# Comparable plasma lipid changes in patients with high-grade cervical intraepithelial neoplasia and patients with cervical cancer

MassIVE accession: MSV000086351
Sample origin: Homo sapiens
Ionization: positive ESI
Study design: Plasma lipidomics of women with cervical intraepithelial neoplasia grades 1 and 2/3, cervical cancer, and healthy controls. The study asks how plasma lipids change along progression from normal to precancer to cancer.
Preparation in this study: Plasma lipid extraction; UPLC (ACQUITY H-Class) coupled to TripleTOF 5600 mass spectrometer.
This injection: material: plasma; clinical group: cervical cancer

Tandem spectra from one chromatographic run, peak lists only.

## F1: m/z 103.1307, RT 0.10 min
60.044 [14%]
60.051 [11%]
60.083 [6%]
61.047 [6%]
61.054 [9%]
61.068 [6%]
61.090 [9%]
103.130 [87%]
103.134 [100%]

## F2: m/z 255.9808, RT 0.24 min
89.062 [15%]
127.083 [21%]
133.087 [15%]
196.916 [15%]
214.152 [10%]
214.949 [10%]
239.138 [32%]
239.144 [58%]
239.149 [100%]
239.162 [27%]

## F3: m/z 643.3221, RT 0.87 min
59.061 [5%]
59.066 [10%]
299.143 [10%]
585.235 [16%]
585.259 [31%]
585.266 [37%]
585.276 [37%]
643.314 [58%]
643.321 [100%]

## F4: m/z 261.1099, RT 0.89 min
59.069 [3%]
70.028 [3%]
144.931 [5%]
176.889 [3%]
183.207 [3%]
200.969 [8%]
261.109 [100%]

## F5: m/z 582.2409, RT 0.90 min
86.973 [5%]
253.101 [5%]
283.104 [15%]
284.117 [15%]
295.105 [10%]
296.106 [10%]
299.131 [15%]
538.824 [10%]
582.239 [100%]

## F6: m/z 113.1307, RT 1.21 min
69.037 [50%]
69.051 [50%]
72.056 [50%]
84.046 [50%]
84.075 [50%]
84.084 [50%]
85.005 [50%]
85.077 [100%]
85.086 [50%]
95.050 [50%]

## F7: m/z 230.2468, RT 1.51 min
58.066 [5%]
58.071 [5%]
95.086 [5%]
141.094 [5%]
159.123 [5%]
174.146 [5%]
188.140 [5%]
189.051 [5%]
190.045 [5%]
196.179 [5%]
198.075 [5%]
212.137 [5%]
212.198 [5%]
212.229 [5%]
230.244 [100%]
230.248 [75%]

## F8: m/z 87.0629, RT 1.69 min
59.053 [100%]
59.060 [50%]
59.064 [100%]
59.076 [50%]
69.052 [50%]
69.077 [50%]
70.035 [50%]

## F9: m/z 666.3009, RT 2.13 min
104.108 [5%]
267.065 [5%]
568.318 [10%]
606.299 [16%]
666.304 [100%]

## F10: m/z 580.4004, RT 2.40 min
521.326 [15%]
522.317 [20%]
522.330 [60%]
522.337 [100%]
522.346 [71%]
522.353 [95%]
522.369 [34%]
522.375 [30%]
550.320 [15%]
580.402 [85%]
580.409 [70%]

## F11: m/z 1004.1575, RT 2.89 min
185.063 [5%]
1004.154 [100%]
1004.168 [52%]

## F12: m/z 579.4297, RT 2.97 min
496.317 [22%]
496.329 [17%]
496.336 [17%]
521.350 [11%]
570.891 [11%]
570.914 [17%]
579.426 [83%]
579.433 [100%]

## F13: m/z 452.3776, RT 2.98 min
59.064 [5%]
85.026 [5%]
143.143 [5%]
235.124 [5%]
239.142 [5%]
262.101 [5%]
285.278 [5%]
323.975 [5%]
350.191 [5%]
371.292 [5%]
389.332 [5%]
399.323 [11%]
416.313 [5%]
416.365 [5%]
433.999 [5%]
435.363 [11%]
452.374 [100%]
452.383 [78%]

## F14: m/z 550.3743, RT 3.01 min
511.393 [10%]
529.384 [31%]
529.407 [47%]
529.413 [21%]
529.420 [21%]
550.370 [84%]
550.380 [100%]

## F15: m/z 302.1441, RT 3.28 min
59.059 [2%]
59.069 [5%]
285.245 [5%]
302.144 [100%]

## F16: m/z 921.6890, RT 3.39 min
104.112 [5%]
690.127 [5%]
732.799 [5%]
799.808 [5%]
815.795 [5%]
818.214 [5%]
819.475 [5%]
831.067 [5%]
837.491 [5%]
899.620 [10%]
921.688 [100%]
921.701 [55%]

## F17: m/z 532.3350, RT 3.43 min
293.133 [4%]
371.153 [4%]
377.223 [4%]
403.155 [4%]
428.100 [4%]
428.290 [4%]
435.384 [4%]
469.313 [4%]
472.207 [4%]
472.339 [4%]
473.255 [8%]
473.338 [4%]
473.857 [4%]
532.328 [92%]
532.334 [100%]

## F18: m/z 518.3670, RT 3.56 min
159.058 [22%]
159.061 [36%]
159.065 [57%]
381.290 [14%]
381.295 [50%]
381.306 [36%]
381.370 [14%]
441.318 [57%]
501.331 [22%]
501.360 [14%]
518.360 [100%]

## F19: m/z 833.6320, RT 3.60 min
641.749 [6%]
657.739 [6%]
684.394 [6%]
710.106 [6%]
727.969 [6%]
739.454 [6%]
740.930 [6%]
771.412 [6%]
771.601 [6%]
771.659 [6%]
771.777 [6%]
771.926 [6%]
772.107 [6%]
833.628 [93%]
833.636 [100%]

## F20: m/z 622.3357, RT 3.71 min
102.094 [7%]
213.181 [7%]
518.720 [7%]
537.824 [7%]
544.368 [7%]
559.360 [7%]
560.226 [7%]
560.851 [7%]
561.166 [7%]
562.321 [7%]
578.790 [7%]
622.334 [86%]
622.345 [100%]

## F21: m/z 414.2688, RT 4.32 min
59.061 [3%]
59.067 [3%]
88.114 [7%]
296.184 [3%]
302.146 [3%]
305.671 [3%]
326.145 [3%]
327.215 [3%]
329.871 [3%]
341.073 [3%]
351.900 [3%]
352.073 [3%]
354.226 [3%]
414.263 [100%]
414.269 [63%]

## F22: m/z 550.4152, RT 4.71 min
541.898 [15%]
541.928 [12%]
547.302 [4%]
548.708 [4%]
550.417 [100%]

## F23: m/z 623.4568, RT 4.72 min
59.061 [2%]
623.452 [70%]
623.459 [100%]

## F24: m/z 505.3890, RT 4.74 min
496.861 [13%]
496.874 [34%]
496.883 [17%]
496.889 [9%]
497.365 [4%]
503.839 [4%]
505.388 [100%]

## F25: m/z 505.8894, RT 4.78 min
57.077 [4%]
89.059 [7%]
362.730 [7%]
385.373 [7%]
497.366 [11%]
497.372 [15%]
497.378 [29%]
497.391 [15%]
497.400 [11%]
505.888 [100%]
505.894 [49%]

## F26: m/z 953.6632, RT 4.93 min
251.138 [6%]
330.192 [6%]
870.948 [6%]
871.777 [6%]
879.529 [6%]
891.697 [6%]
891.980 [6%]
892.035 [6%]
892.495 [6%]
953.657 [100%]

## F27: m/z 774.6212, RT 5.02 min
177.110 [5%]
686.923 [5%]
687.186 [5%]
689.288 [5%]
689.792 [5%]
712.742 [5%]
757.589 [11%]
774.612 [100%]
774.620 [100%]
774.628 [89%]

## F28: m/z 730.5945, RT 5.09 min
283.032 [4%]
468.315 [4%]
624.892 [4%]
628.840 [4%]
642.959 [4%]
643.031 [4%]
686.740 [4%]
713.547 [8%]
730.586 [70%]
730.602 [100%]

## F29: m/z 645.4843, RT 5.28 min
274.170 [5%]
341.786 [5%]
645.481 [58%]
645.492 [100%]

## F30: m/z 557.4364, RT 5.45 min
59.064 [5%]
167.181 [5%]
548.901 [10%]
557.431 [58%]
557.444 [100%]
